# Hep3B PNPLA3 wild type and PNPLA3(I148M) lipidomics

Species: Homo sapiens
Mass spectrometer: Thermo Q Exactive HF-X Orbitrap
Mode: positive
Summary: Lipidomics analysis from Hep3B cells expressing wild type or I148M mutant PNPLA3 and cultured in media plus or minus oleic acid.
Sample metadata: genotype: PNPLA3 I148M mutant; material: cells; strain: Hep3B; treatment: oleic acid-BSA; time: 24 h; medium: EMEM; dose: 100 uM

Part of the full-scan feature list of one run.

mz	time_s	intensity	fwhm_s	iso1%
862.7492	1074	5.0e6	8	74
836.7334	1074	3.5e6	8	55
688.6006	1074	2.5e6	6	45
1322.2642	1074	1.8e6	6	113
614.6235	1074	1.6e6	6	46
841.6855	1074	1.2e6	6	51
1300.2825	1074	1.0e6	4	94
264.2684	1074	6.8e5	4	-
829.7176	1075	3.3e6	26	-
840.7292	1075	1.6e6	4	61
834.7186	1077	1.1e6	5	66
808.7021	1077	7.9e5	5	68
730.6136	1077	5.9e5	6	62
888.7080	1077	5.7e5	9	60
735.5692	1079	1.6e6	6	50
830.7196	1080	1.7e6	26	32
762.6604	1080	9.3e5	11	54
870.7296	1082	9.4e5	8	-
839.6962	1082	8.9e5	9	-
804.6467	1083	1.6e6	8	50
852.6447	1085	1.7e6	7	56
689.6438	1085	1.0e6	8	38
676.6603	1085	7.2e5	6	63
698.6422	1085	5.8e5	10	-
658.6489	1085	5.6e5	5	41
943.7375	1087	1.5e6	8	68
995.9110	1087	1.3e6	8	78
760.6919	1087	7.0e5	150	60
938.7805	1088	2.7e6	8	80
912.7648	1088	1.2e6	8	-
917.7228	1088	7.2e5	6	58
894.7263	1088	6.9e5	15	-
745.6563	1088	6.2e6	186	-
217.1046	1088	7.6e5	140	-
914.7229	1089	1.7e6	6	60
795.6285	1090	6.2e6	6	62
839.6619	1090	3.4e6	6	65
817.6103	1090	3.2e6	6	66
838.6916	1090	1.9e6	6	-
622.6497	1090	1.2e6	5	52
833.5842	1090	1.0e6	6	51
922.7544	1090	9.7e5	13	-
868.6786	1090	8.3e5	5	-
854.6985	1090	7.8e5	22	75
796.6986	1090	5.7e5	6	-
369.3514	1091	2.3e6	14	29
652.6603	1091	1.3e6	6	50
882.7634	1091	7.0e5	12	-
895.7358	1092	6.9e6	6	59
940.7386	1092	5.0e6	5	69
917.7943	1092	4.4e6	6	56
855.7434	1092	2.7e6	6	64
911.7087	1092	1.8e6	6	57
711.5687	1092	1.7e6	7	46
573.4875	1092	1.7e6	6	45
920.7963	1092	7.0e5	5	34
946.8066	1092	6.6e5	6	59
671.5759	1092	6.3e5	7	48
869.7201	1093	5.1e6	6	59
1388.9595	1093	2.2e6	11	82
885.6943	1093	1.3e6	6	52
945.6942	1093	1.2e6	6	56
1438.9744	1093	8.7e5	10	78
967.7519	1093	6.7e5	7	76
547.4716	1093	6.5e5	6	-
828.6820	1093	6.4e5	26	-
864.7081	1094	3.8e6	7	67
838.7488	1094	2.9e6	5	49
921.7505	1094	1.8e6	13	-
881.7592	1094	1.3e6	9	-
843.7010	1094	1.2e6	4	54
869.6654	1094	1.0e6	5	-
1276.3538	1094	9.1e5	4	102
762.6596	1096	9.8e5	5	56
788.6760	1097	2.8e6	9	53
964.7961	1098	5.6e6	5	71
938.7803	1098	4.1e6	6	63
940.7956	1098	3.7e6	13	-
969.7525	1098	2.5e6	5	67
945.7513	1098	2.0e6	11	58
943.7373	1098	1.7e6	5	74
991.8077	1098	1.0e6	5	66
920.7415	1098	8.2e5	13	-
1419.9275	1098	7.8e5	9	85
793.6323	1098	7.3e5	8	51
985.7258	1098	7.2e5	5	71
959.7092	1098	6.6e5	5	79
961.7244	1098	5.5e5	10	-
1414.9745	1099	6.2e6	9	85
888.7645	1099	3.3e6	7	68
664.6615	1099	2.5e6	6	-
646.6501	1099	2.1e6	6	53
893.7227	1099	1.3e6	7	-
912.7649	1099	1.0e6	6	-
696.6500	1100	2.6e6	5	46
1464.9904	1100	1.8e6	10	89
1397.9484	1100	9.7e5	9	82
722.6655	1101	8.0e6	6	51
727.6205	1101	2.6e6	6	60
423.3830	1101	1.8e6	6	31
712.6449	1101	1.6e6	7	65
339.2892	1101	1.3e6	6	23
688.6321	1101	8.2e5	6	-
652.6602	1102	1.4e6	5	49
738.6605	1103	6.4e6	8	50
890.7233	1103	4.9e6	7	68
743.6174	1103	1.2e6	8	46
895.6795	1103	9.2e5	7	69
876.7617	1103	7.5e5	6	49
850.7480	1103	5.6e5	6	-
961.8167	1103	5.5e5	10	60
866.7792	1104	7.6e6	6	52
940.7402	1104	4.4e6	5	64
871.7356	1104	3.5e6	6	41
575.5031	1104	3.1e6	5	35
934.8052	1104	2.7e6	12	68
549.4876	1104	1.7e6	10	43
604.5378	1104	1.5e6	16	-
1424.9670	1104	9.9e5	11	52
887.7088	1104	8.1e5	5	61
945.6948	1104	5.6e5	4	88
883.7752	1105	2.4e6	5	-
1492.0087	1105	1.3e6	16	-
662.6806	1105	1.2e6	5	47
1445.9429	1105	9.2e5	9	89
687.5717	1105	7.9e5	7	51
916.7387	1106	3.9e6	8	71
898.7586	1106	1.9e6	8	23
864.7081	1106	1.8e6	7	-
908.7885	1106	1.5e6	9	59
1084.8507	1106	7.7e5	6	90
921.6949	1106	6.5e5	8	63
840.7611	1106	5.5e5	5	60
769.6311	1107	2.2e6	16	52
1423.9621	1107	1.1e6	11	-
971.7097	1108	2.2e6	5	62
993.7685	1108	1.4e6	8	72
987.6837	1108	1.2e6	5	60
1402.9761	1109	9.2e5	8	73
939.7837	1109	6.2e5	6	-
964.7964	1110	3.0e6	5	72
898.7236	1110	2.3e6	17	61
1058.8358	1110	2.1e6	6	62
844.6789	1110	1.9e6	7	-
845.6609	1110	1.8e6	10	44
819.6461	1110	1.1e6	8	53
929.7573	1110	9.4e5	4	49
605.5490	1110	8.2e5	6	35
814.6915	1110	6.9e6	7	-
887.6893	1110	1.1e6	5	57
903.6614	1110	1.0e6	5	57
831.7013	1110	1.0e6	27	38
776.7484	1110	8.7e5	5	47
878.7243	1110	7.5e5	14	-
1491.0062	1111	1.4e6	15	-
905.7574	1111	1.2e6	4	65
1449.9777	1111	8.3e5	9	99
591.4979	1111	8.1e5	8	-
912.7130	1111	7.4e5	9	-
623.5025	1111	7.3e5	4	-
961.7246	1111	6.1e5	6	67
214.3769	1111	5.5e5	29	-
1467.0051	1112	6.9e6	8	92
914.7802	1112	5.2e6	7	64
945.7524	1112	2.8e6	6	61
992.7691	1112	1.3e6	5	-
879.7402	1112	8.9e5	4	-
1352.3715	1112	7.9e5	4	88
861.6361	1112	7.5e5	10	67
383.3305	1113	2.9e6	4	-
804.6825	1113	2.1e6	23	56
367.3357	1113	1.7e6	5	37
1429.9934	1113	1.2e6	10	46
802.7644	1113	7.2e5	10	-
1350.3726	1113	6.7e5	4	86
603.5344	1114	3.4e6	10	-
830.6978	1114	1.7e6	26	-
522.5606	1114	7.5e5	5	-
785.6063	1114	6.8e5	16	-
928.7950	1114	5.7e5	7	66
923.7666	1115	7.9e6	5	62
897.7505	1115	7.3e6	6	53
945.8229	1115	4.5e6	5	58
883.7755	1115	3.9e6	5	68
601.5186	1115	3.6e6	5	46
577.5188	1115	2.9e6	17	42
939.7388	1115	2.1e6	5	64
873.7138	1115	1.8e6	32	-
913.7239	1115	1.7e6	5	65
974.8360	1115	6.7e5	7	72
636.6650	1116	6.7e6	5	44
857.7594	1116	2.7e6	5	60
1428.9898	1116	1.1e6	11	-
1364.9596	1116	6.0e5	12	91
1018.7847	1116	5.9e5	5	73
658.6470	1116	5.9e5	5	-
887.7084	1116	5.6e5	5	62
862.7491	1117	3.6e6	5	68
836.7334	1117	3.4e6	5	58
921.6943	1119	2.7e6	4	50
